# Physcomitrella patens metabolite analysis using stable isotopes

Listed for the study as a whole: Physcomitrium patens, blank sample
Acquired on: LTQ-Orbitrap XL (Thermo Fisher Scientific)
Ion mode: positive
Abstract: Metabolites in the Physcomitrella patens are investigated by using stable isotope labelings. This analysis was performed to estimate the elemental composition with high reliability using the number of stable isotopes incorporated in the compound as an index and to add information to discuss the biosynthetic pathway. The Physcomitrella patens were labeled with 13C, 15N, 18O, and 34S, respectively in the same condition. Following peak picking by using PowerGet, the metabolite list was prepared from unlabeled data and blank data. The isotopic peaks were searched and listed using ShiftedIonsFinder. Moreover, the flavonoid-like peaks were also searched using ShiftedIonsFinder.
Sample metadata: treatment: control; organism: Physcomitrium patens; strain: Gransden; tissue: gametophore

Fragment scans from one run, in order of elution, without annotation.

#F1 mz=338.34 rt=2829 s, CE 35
280.23 = 100
322.32 = 73
304.35 = 47
210.15 = 45
321.24 = 18
303.55 = 14
252.43 = 12
269.31 = 4
241.36 = 4
135.14 = 4
255.40 = 4
240.40 = 3
149.16 = 3
227.21 = 3
283.36 = 3
163.16 = 3
213.26 = 3
212.26 = 3
184.21 = 2
177.14 = 2
226.23 = 2
224.25 = 2
198.30 = 2
268.38 = 2
164.25 = 2
170.27 = 2
123.31 = 2
282.31 = 2

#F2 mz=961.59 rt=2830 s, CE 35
800.59 = 100
638.55 = 64
799.73 = 62
637.53 = 30
944.49 = 10
782.47 = 8
764.61 = 6
798.81 = 5
636.65 = 4
781.42 = 4
943.37 = 4
680.04 = 3
728.58 = 3
620.71 = 2
763.52 = 2
745.75 = 2
635.58 = 2
925.98 = 2
650.59 = 2

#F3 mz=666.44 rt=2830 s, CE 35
648.27 = 100
339.23 = 87
280.32 = 47
340.23 = 47
410.35 = 28
649.29 = 26
342.36 = 14
559.09 = 14
522.56 = 13
510.29 = 13
211.34 = 12
634.41 = 12
531.54 = 11
607.55 = 11
266.20 = 11
324.51 = 11
612.34 = 10
281.41 = 10
616.57 = 10
630.50 = 10
325.32 = 10
353.19 = 9
452.55 = 9
549.62 = 9
633.51 = 9
385.38 = 9
603.44 = 9
610.30 = 9

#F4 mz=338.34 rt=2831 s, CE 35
321.29 = 100
303.34 = 77
322.38 = 22
280.23 = 21
304.46 = 18
226.22 = 9
254.31 = 8
210.17 = 8
240.35 = 7
282.37 = 7
212.16 = 7
268.20 = 7
163.22 = 7
135.16 = 6
149.23 = 6
177.13 = 5
198.21 = 5
184.24 = 4
205.20 = 4
191.19 = 4
233.28 = 4
109.13 = 4
123.17 = 4
170.17 = 3
111.14 = 3
121.15 = 3
219.29 = 3
125.18 = 3

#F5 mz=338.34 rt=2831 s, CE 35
280.24 = 100
322.27 = 78
304.45 = 56
321.25 = 47
210.21 = 43
303.31 = 31
252.26 = 12
135.18 = 5
149.12 = 5
240.36 = 5
254.16 = 5
241.21 = 4
212.23 = 4
198.25 = 4
163.24 = 4
269.30 = 3
177.16 = 3
226.28 = 3
170.12 = 3
227.26 = 3
255.35 = 3
111.05 = 3
213.24 = 3
191.15 = 3
125.10 = 3
184.25 = 3
128.08 = 3
150.21 = 2

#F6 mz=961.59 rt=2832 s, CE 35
799.43 = 100
637.48 = 53
781.46 = 9
943.43 = 7
925.53 = 4
763.42 = 3
745.62 = 3
635.43 = 3
545.50 = 3
619.27 = 3
679.47 = 3
649.63 = 2
907.41 = 2

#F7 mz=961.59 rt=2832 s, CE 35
800.48 = 100
638.60 = 49
799.62 = 28
637.57 = 18
782.52 = 9
944.57 = 8
620.63 = 5
636.55 = 5
926.52 = 4
764.67 = 4
662.28 = 3
650.43 = 3
546.39 = 3
680.12 = 2

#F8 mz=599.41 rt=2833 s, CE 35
581.39 = 100
507.32 = 17
221.27 = 13
391.37 = 11
563.38 = 10
299.34 = 6
233.18 = 6
525.32 = 5
419.44 = 5
499.42 = 5
377.31 = 5
393.24 = 5
373.55 = 4
425.34 = 4
381.18 = 4
247.22 = 4
259.23 = 4
365.41 = 4
459.31 = 4
263.35 = 4
371.30 = 3
363.32 = 3
287.32 = 3
251.20 = 3
427.15 = 3
283.33 = 3
333.26 = 3
303.26 = 3

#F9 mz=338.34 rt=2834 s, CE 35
321.29 = 100
303.35 = 70
322.38 = 24
280.40 = 18
304.33 = 15
268.33 = 9
210.28 = 9
149.15 = 7
240.29 = 7
198.08 = 6
254.23 = 6
163.17 = 6
212.23 = 6
226.24 = 5
135.18 = 5
282.27 = 5
279.64 = 4
121.13 = 4
177.25 = 4
205.05 = 4
109.05 = 4
184.15 = 4
219.31 = 4
170.09 = 4
209.58 = 4
237.19 = 4
156.14 = 4
252.28 = 3

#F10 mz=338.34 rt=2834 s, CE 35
280.25 = 100
322.34 = 94
304.36 = 69
210.17 = 37
321.28 = 33
303.33 = 19
252.36 = 11
255.32 = 6
269.30 = 4
212.11 = 4
149.14 = 4
283.40 = 4
240.27 = 4
198.25 = 4
241.27 = 4
135.07 = 4
227.39 = 3
163.22 = 3
199.35 = 3
128.14 = 3
150.26 = 3
254.25 = 3
177.16 = 3
226.31 = 3
114.16 = 3
156.24 = 3
213.23 = 2
164.22 = 2

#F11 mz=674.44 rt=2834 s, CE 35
656.30 = 100
655.41 = 66
412.43 = 50
638.71 = 45
502.41 = 35
611.31 = 34
657.14 = 29
307.09 = 18
607.06 = 17
645.62 = 17
439.86 = 17
665.34 = 16
599.23 = 15
510.71 = 15
620.43 = 15
493.28 = 15
627.90 = 14
637.50 = 14
433.64 = 13
630.52 = 13
436.61 = 12
417.22 = 11
403.44 = 11
545.19 = 11
473.46 = 10
543.77 = 10
617.04 = 10
259.45 = 10

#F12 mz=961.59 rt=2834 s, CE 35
799.48 = 100
637.49 = 60
781.39 = 10
943.62 = 6
925.45 = 6
763.40 = 5
745.58 = 4
649.67 = 4
545.42 = 3
661.53 = 3
619.55 = 3
635.45 = 3

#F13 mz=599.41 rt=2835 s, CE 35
581.34 = 100
507.29 = 30
221.15 = 20
563.41 = 18
391.30 = 17
247.20 = 8
313.33 = 7
419.41 = 7
499.28 = 7
525.37 = 6
233.15 = 5
281.16 = 5
427.37 = 5
365.09 = 5
207.23 = 4
311.38 = 4
441.29 = 4
543.07 = 4
367.25 = 4
423.40 = 3
373.21 = 3
359.41 = 3
275.32 = 3
377.21 = 3
571.45 = 3
345.28 = 3
489.41 = 3
335.22 = 3

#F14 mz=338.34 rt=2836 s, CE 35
321.22 = 100
303.36 = 72
280.24 = 33
322.43 = 19
210.21 = 15
304.49 = 14
254.28 = 8
240.22 = 7
149.16 = 7
268.33 = 6
226.35 = 6
212.20 = 6
135.21 = 6
163.15 = 6
282.36 = 5
184.12 = 4
198.29 = 4
252.27 = 4
177.20 = 4
109.17 = 4
156.18 = 4
191.30 = 4
205.13 = 3
123.10 = 3
170.21 = 3
128.19 = 3
125.07 = 3
219.25 = 3

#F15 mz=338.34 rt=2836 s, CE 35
280.26 = 100
322.28 = 58
210.21 = 43
304.32 = 40
321.25 = 12
252.41 = 11
303.46 = 8
269.28 = 4
241.23 = 3
255.21 = 3
227.20 = 2
283.41 = 2
135.16 = 2
184.28 = 2
114.09 = 2
177.21 = 2

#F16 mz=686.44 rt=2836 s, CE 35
545.30 = 100
241.24 = 5
259.33 = 5

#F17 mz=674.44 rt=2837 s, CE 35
656.47 = 100
655.33 = 47
502.19 = 36
412.36 = 36
657.24 = 35
624.13 = 28
494.36 = 22
628.31 = 22
371.29 = 21
620.62 = 17
511.41 = 16
637.70 = 16
336.33 = 15
520.46 = 15
590.68 = 14
664.26 = 14
636.94 = 14
507.43 = 14
582.25 = 14
596.15 = 14
508.08 = 14
638.72 = 14
477.15 = 13
424.44 = 12
651.01 = 11
639.46 = 11
512.25 = 11
547.59 = 10

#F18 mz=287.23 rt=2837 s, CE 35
200.12 = 100
132.09 = 92
269.20 = 89
182.21 = 63
86.13 = 57
241.30 = 54
130.05 = 24
228.26 = 18
213.15 = 14
227.48 = 10
144.12 = 10
126.02 = 9
287.06 = 9
245.24 = 9
229.30 = 8
112.19 = 7
159.07 = 6
205.13 = 6
231.38 = 5
181.49 = 5
242.31 = 5
230.65 = 5
140.18 = 5
259.23 = 5
177.19 = 4
187.32 = 4
240.35 = 4
189.18 = 4

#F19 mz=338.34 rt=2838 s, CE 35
321.26 = 100
303.33 = 71
280.26 = 29
322.31 = 19
304.36 = 15
210.19 = 15
254.29 = 7
240.26 = 7
149.10 = 7
268.24 = 6
226.35 = 6
212.22 = 5
135.16 = 5
205.15 = 5
282.32 = 5
163.11 = 5
198.24 = 5
252.30 = 4
191.16 = 4
109.09 = 4
177.20 = 4
111.00 = 4
123.11 = 3
233.30 = 3
170.13 = 3
184.28 = 3
219.26 = 2
247.14 = 2

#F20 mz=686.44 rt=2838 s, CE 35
545.32 = 100
241.29 = 6
259.34 = 5

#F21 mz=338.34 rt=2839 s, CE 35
280.26 = 100
322.28 = 68
321.29 = 51
304.37 = 49
210.17 = 42
303.37 = 32
252.33 = 12
254.30 = 5
149.21 = 5
240.35 = 4
163.22 = 4
226.32 = 4
255.41 = 3
135.15 = 3
170.24 = 3
177.18 = 3
241.34 = 3
184.15 = 3
269.38 = 3
111.11 = 3
212.35 = 3
213.28 = 3
198.27 = 3
227.36 = 3
219.31 = 3
191.19 = 3
121.21 = 3
178.24 = 3

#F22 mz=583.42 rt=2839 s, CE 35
565.34 = 100
491.47 = 24
547.42 = 21
221.05 = 14
564.59 = 11
375.19 = 8
233.24 = 8
361.26 = 8
349.27 = 7
415.39 = 7
343.27 = 6
525.39 = 6
503.48 = 6
283.29 = 5
247.25 = 5
357.29 = 5
225.17 = 4
235.21 = 4
483.31 = 4
507.47 = 4
566.30 = 4
277.27 = 4
261.28 = 4
291.27 = 4
403.32 = 4
301.27 = 4
509.40 = 4
273.31 = 4

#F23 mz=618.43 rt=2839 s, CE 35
582.35 = 100
600.34 = 68
490.39 = 30
599.49 = 27
414.32 = 25
383.28 = 22
225.25 = 20
233.28 = 18
221.30 = 17
255.34 = 15
564.47 = 11
270.18 = 11
337.33 = 10
360.37 = 10
567.40 = 10
197.23 = 10
299.15 = 9
365.46 = 9
271.22 = 9
273.24 = 9
211.26 = 9
549.43 = 8
285.34 = 8
287.29 = 8
247.23 = 7
399.44 = 7
275.29 = 7
282.29 = 7

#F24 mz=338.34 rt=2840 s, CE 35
321.26 = 100
303.28 = 64
280.26 = 31
322.27 = 22
304.40 = 16
210.23 = 13
254.28 = 7
268.25 = 6
149.12 = 6
240.25 = 6
198.23 = 5
163.22 = 5
177.27 = 5
226.28 = 5
135.15 = 5
212.31 = 5
282.39 = 5
121.13 = 4
205.11 = 4
184.21 = 4
191.06 = 4
170.17 = 4
114.06 = 4
252.20 = 4
111.15 = 3
233.18 = 3
128.15 = 3
219.31 = 3

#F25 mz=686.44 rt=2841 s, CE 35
545.31 = 100
241.21 = 5
259.32 = 4

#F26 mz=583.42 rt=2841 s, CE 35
565.34 = 100
491.43 = 20
547.38 = 18
221.26 = 10
375.39 = 7
233.17 = 6
503.42 = 6
415.41 = 6
361.37 = 5
483.20 = 4
509.39 = 4
209.08 = 4
301.24 = 4
403.42 = 4
283.23 = 4
525.48 = 4
377.09 = 3
425.51 = 3
225.20 = 3
427.26 = 3
345.26 = 3
349.21 = 3
223.21 = 3
357.28 = 3
261.28 = 3
343.25 = 3
247.24 = 3
507.46 = 3

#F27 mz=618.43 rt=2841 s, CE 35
582.31 = 100
600.28 = 76
599.44 = 29
490.39 = 22
255.18 = 17
383.34 = 15
221.14 = 15
414.40 = 15
225.24 = 14
233.29 = 12
399.22 = 11
567.33 = 10
291.03 = 10
299.32 = 9
209.22 = 9
197.15 = 9
237.28 = 9
270.27 = 9
365.43 = 8
247.24 = 8
360.29 = 8
287.27 = 8
273.24 = 8
564.35 = 8
271.25 = 8
345.30 = 8
476.43 = 7
347.29 = 7

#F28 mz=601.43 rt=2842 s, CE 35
583.42 = 100
582.59 = 28
565.53 = 18
509.40 = 13
221.15 = 12
564.91 = 10
225.28 = 9
361.23 = 9
415.32 = 8
491.37 = 8
508.52 = 5
209.21 = 5
349.29 = 5
233.16 = 4
393.42 = 4
445.47 = 4
547.51 = 4
345.02 = 4
299.30 = 4
378.41 = 3
271.33 = 3
261.22 = 3
287.28 = 3
379.48 = 3
351.19 = 3
365.30 = 3
343.42 = 3
375.32 = 3

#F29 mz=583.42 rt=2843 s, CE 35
565.29 = 100
491.43 = 22
547.38 = 14
221.20 = 12
375.30 = 9
233.13 = 7
503.38 = 7
361.42 = 6
415.36 = 6
403.45 = 6
509.30 = 5
247.31 = 5
483.28 = 4
527.43 = 4
425.33 = 4
209.24 = 4
525.43 = 4
225.22 = 4
349.33 = 4
275.30 = 4
207.13 = 4
357.46 = 4
343.38 = 4
317.32 = 3
507.27 = 3
331.18 = 3
223.18 = 3
283.33 = 3

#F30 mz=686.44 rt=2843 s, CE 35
545.30 = 100
241.13 = 5
259.25 = 4

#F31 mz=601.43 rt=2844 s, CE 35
583.41 = 100
582.60 = 36
565.44 = 30
509.45 = 13
221.14 = 12
225.23 = 8
415.41 = 7
508.47 = 7
375.37 = 6
361.17 = 6
491.39 = 6
377.39 = 6
209.26 = 6
393.27 = 6
445.28 = 5
473.24 = 5
283.32 = 5
343.42 = 4
233.19 = 4
547.51 = 4
521.44 = 4
429.29 = 4
287.32 = 4
273.18 = 4
564.23 = 4
210.90 = 3
401.43 = 3
359.43 = 3

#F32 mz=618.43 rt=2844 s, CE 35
582.36 = 100
600.36 = 79
599.39 = 38
490.31 = 36
383.23 = 26
414.36 = 22
233.19 = 20
221.24 = 19
225.17 = 18
255.32 = 18
287.23 = 11
567.44 = 11
549.39 = 11
581.47 = 10
237.21 = 10
271.18 = 10
564.37 = 10
476.51 = 10
285.32 = 10
197.24 = 9
209.18 = 9
223.29 = 9
273.19 = 9
365.32 = 8
235.26 = 8
322.28 = 8
270.14 = 8
299.24 = 8

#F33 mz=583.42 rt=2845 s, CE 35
565.48 = 100
491.41 = 27
564.86 = 27
547.33 = 18
221.26 = 12
375.26 = 11
503.38 = 8
415.37 = 7
357.23 = 7
233.28 = 7
403.42 = 6
427.32 = 6
349.22 = 5
509.37 = 5
525.40 = 5
361.33 = 5
209.18 = 5
507.40 = 5
365.35 = 5
247.27 = 4
483.41 = 4
363.29 = 4
265.25 = 4
299.10 = 4
425.35 = 4
261.28 = 4
211.25 = 4
207.16 = 4

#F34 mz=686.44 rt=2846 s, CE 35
545.38 = 100
241.19 = 6
259.14 = 5

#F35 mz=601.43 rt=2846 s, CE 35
583.51 = 100
565.45 = 29
582.60 = 27
221.25 = 12
509.40 = 9
491.18 = 7
361.34 = 6
375.35 = 6
547.24 = 5
393.32 = 5
225.22 = 5
207.12 = 4
299.42 = 4
483.41 = 4
209.27 = 4
275.24 = 4
417.41 = 4
353.39 = 4
235.27 = 3
415.31 = 3
265.23 = 3
432.36 = 3
291.22 = 3
349.30 = 3
377.30 = 3
262.97 = 3
249.44 = 3
261.39 = 3

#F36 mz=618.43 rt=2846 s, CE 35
582.27 = 100
600.16 = 99
383.22 = 34
490.32 = 30
414.27 = 25
221.08 = 19
225.22 = 14
255.28 = 13
233.21 = 12
567.55 = 10
270.17 = 10
526.35 = 10
564.36 = 10
275.28 = 10
399.42 = 9
181.12 = 9
271.20 = 8
299.34 = 8
237.22 = 8
337.28 = 8
197.26 = 8
285.21 = 8
209.22 = 8
365.29 = 8
249.27 = 7
207.22 = 7
287.29 = 7
211.30 = 7

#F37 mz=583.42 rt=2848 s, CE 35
565.52 = 100
491.47 = 26
564.81 = 23
547.46 = 16
221.18 = 11
375.32 = 7
415.38 = 7
361.32 = 7
233.33 = 6
509.44 = 5
503.38 = 5
525.44 = 5
225.21 = 5
209.28 = 5
357.21 = 5
283.39 = 5
403.42 = 5
527.39 = 4
247.32 = 4
207.23 = 4
301.32 = 4
483.43 = 4
237.33 = 4
385.32 = 4
345.42 = 3
331.37 = 3
335.21 = 3
397.34 = 3

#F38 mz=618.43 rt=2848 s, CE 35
582.44 = 100
600.33 = 87
599.41 = 38
490.32 = 32
383.24 = 25
221.25 = 22
233.22 = 22
414.33 = 21
567.43 = 16
225.06 = 15
255.34 = 15
564.37 = 14
285.28 = 13
581.57 = 12
399.30 = 10
270.23 = 10
273.23 = 10
287.19 = 10
360.32 = 10
337.01 = 9
247.28 = 9
365.29 = 9
291.20 = 8
299.25 = 8
549.29 = 8
476.44 = 8
351.44 = 8
209.19 = 8

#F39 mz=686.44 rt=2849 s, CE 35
545.41 = 100
241.27 = 6
259.17 = 4

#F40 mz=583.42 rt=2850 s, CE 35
565.42 = 100
564.82 = 24
491.46 = 24
547.28 = 14
221.18 = 13
233.23 = 8
503.33 = 8
361.40 = 8
509.44 = 7
375.32 = 7
483.31 = 7
525.40 = 6
415.29 = 6
403.13 = 5
209.17 = 5
357.31 = 5
349.23 = 5
527.51 = 5
473.31 = 4
363.33 = 4
365.33 = 4
385.39 = 4
283.24 = 4
287.19 = 4
279.18 = 4
251.37 = 4
225.21 = 4
397.17 = 3

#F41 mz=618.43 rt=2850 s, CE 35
582.31 = 100
600.36 = 81
599.52 = 44
414.19 = 24
221.25 = 20
225.05 = 19
490.48 = 19
255.20 = 14
608.71 = 14
233.12 = 14
564.39 = 13
383.38 = 13
270.21 = 12
567.41 = 11
237.28 = 10
247.27 = 10
273.19 = 10
364.34 = 8
337.33 = 8
311.27 = 8
285.25 = 8
223.27 = 8
271.19 = 8
365.32 = 8
322.17 = 8
211.19 = 8
195.07 = 8
399.16 = 8

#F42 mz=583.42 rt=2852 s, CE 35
565.35 = 100
491.55 = 14
547.43 = 13
509.33 = 6
375.24 = 5
361.40 = 5
221.24 = 5
415.38 = 5
490.92 = 5
525.42 = 4
503.23 = 4
473.37 = 4
233.22 = 3
225.18 = 3
363.18 = 3
397.29 = 3
507.47 = 3
343.37 = 3
483.46 = 3
403.44 = 3
209.25 = 3
527.61 = 3
385.37 = 2
295.31 = 2
283.34 = 2
275.33 = 2
527.00 = 2
357.34 = 2

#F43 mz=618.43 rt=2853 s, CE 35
600.41 = 100
582.42 = 89
599.40 = 45
414.29 = 25
383.27 = 21
221.21 = 20
490.29 = 19
255.20 = 17
581.67 = 15
608.78 = 14
233.18 = 14
567.39 = 12
285.28 = 11
225.26 = 11
365.35 = 10
431.42 = 10
337.32 = 9
211.23 = 9
432.28 = 9
564.36 = 9
209.17 = 9
549.29 = 9
237.25 = 9
270.37 = 9
364.30 = 8
271.26 = 8
391.36 = 8
526.20 = 7

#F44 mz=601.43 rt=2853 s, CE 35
583.31 = 100
565.44 = 28
582.24 = 14
221.18 = 8
225.08 = 8
509.42 = 8
361.10 = 7
233.30 = 6
564.77 = 5
547.31 = 5
527.38 = 4
223.16 = 4
209.26 = 4
375.43 = 3
543.49 = 3
299.62 = 3
491.31 = 3
365.42 = 3
287.30 = 3
207.38 = 3
222.11 = 3
393.43 = 3
277.35 = 3
290.38 = 3
263.18 = 3
349.30 = 3
392.81 = 3
415.46 = 3

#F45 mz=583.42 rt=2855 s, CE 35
565.36 = 100
491.43 = 18
547.35 = 12
509.41 = 8
375.29 = 7
221.10 = 4
415.11 = 4
525.37 = 4
403.45 = 4
361.28 = 3
503.30 = 3
473.39 = 3
233.23 = 3
357.29 = 3
483.31 = 3
349.44 = 3
529.45 = 2
363.36 = 2
527.23 = 2
343.35 = 2
247.20 = 2
299.28 = 2
225.22 = 2

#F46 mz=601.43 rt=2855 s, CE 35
583.39 = 100
582.57 = 35
565.37 = 20
221.19 = 10
225.17 = 7
415.50 = 7
300.36 = 6
361.48 = 6
564.66 = 6
375.41 = 6
509.29 = 5
283.25 = 5
393.48 = 5
501.32 = 5
508.20 = 5
379.46 = 4
503.31 = 4
323.37 = 4
207.27 = 4
547.53 = 4
261.20 = 4
305.21 = 4
222.19 = 4
233.20 = 4
197.19 = 4
331.29 = 4
521.50 = 3
517.42 = 3

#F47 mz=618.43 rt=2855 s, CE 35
600.31 = 100
582.40 = 88
599.35 = 38
414.28 = 27
490.31 = 25
221.11 = 23
383.33 = 23
233.22 = 18
255.27 = 16
564.19 = 14
364.44 = 14
432.45 = 13
225.16 = 13
337.32 = 12
361.22 = 11
581.72 = 11
299.33 = 11
608.91 = 11
365.23 = 11
526.30 = 11
322.31 = 10
410.39 = 10
270.37 = 10
399.37 = 10
209.17 = 10
291.28 = 9
247.08 = 9
508.42 = 9

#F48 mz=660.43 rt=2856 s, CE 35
463.31 = 100
607.31 = 47
625.21 = 12
309.31 = 10
481.25 = 8
229.19 = 8
445.44 = 4
642.42 = 3
373.25 = 3
641.38 = 2
624.54 = 2
589.18 = 2

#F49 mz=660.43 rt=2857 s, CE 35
463.31 = 100
607.35 = 48
625.16 = 12
309.27 = 11
229.18 = 10
481.31 = 8
445.42 = 5
624.26 = 4
642.40 = 3
373.23 = 2
589.32 = 2

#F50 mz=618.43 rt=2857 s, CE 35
600.39 = 100
582.54 = 62
599.34 = 38
581.87 = 31
414.31 = 22
490.45 = 20
233.28 = 19
221.27 = 17
383.35 = 14
564.37 = 13
608.80 = 13
255.34 = 12
526.27 = 11
225.21 = 10
360.28 = 9
287.18 = 9
567.46 = 9
335.37 = 9
235.27 = 9
549.41 = 9
273.20 = 9
299.17 = 9
223.27 = 9
271.40 = 8
322.35 = 8
432.40 = 8
508.27 = 8
347.41 = 8

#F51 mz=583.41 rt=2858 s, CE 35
565.39 = 100
491.44 = 21
547.39 = 10
509.44 = 8
473.56 = 4
221.26 = 4
403.36 = 4
375.36 = 4
361.37 = 3
415.30 = 3
529.45 = 3
233.20 = 3
483.33 = 3
527.39 = 2
523.41 = 2
349.46 = 2
503.50 = 2
407.30 = 2
357.35 = 2
485.41 = 2
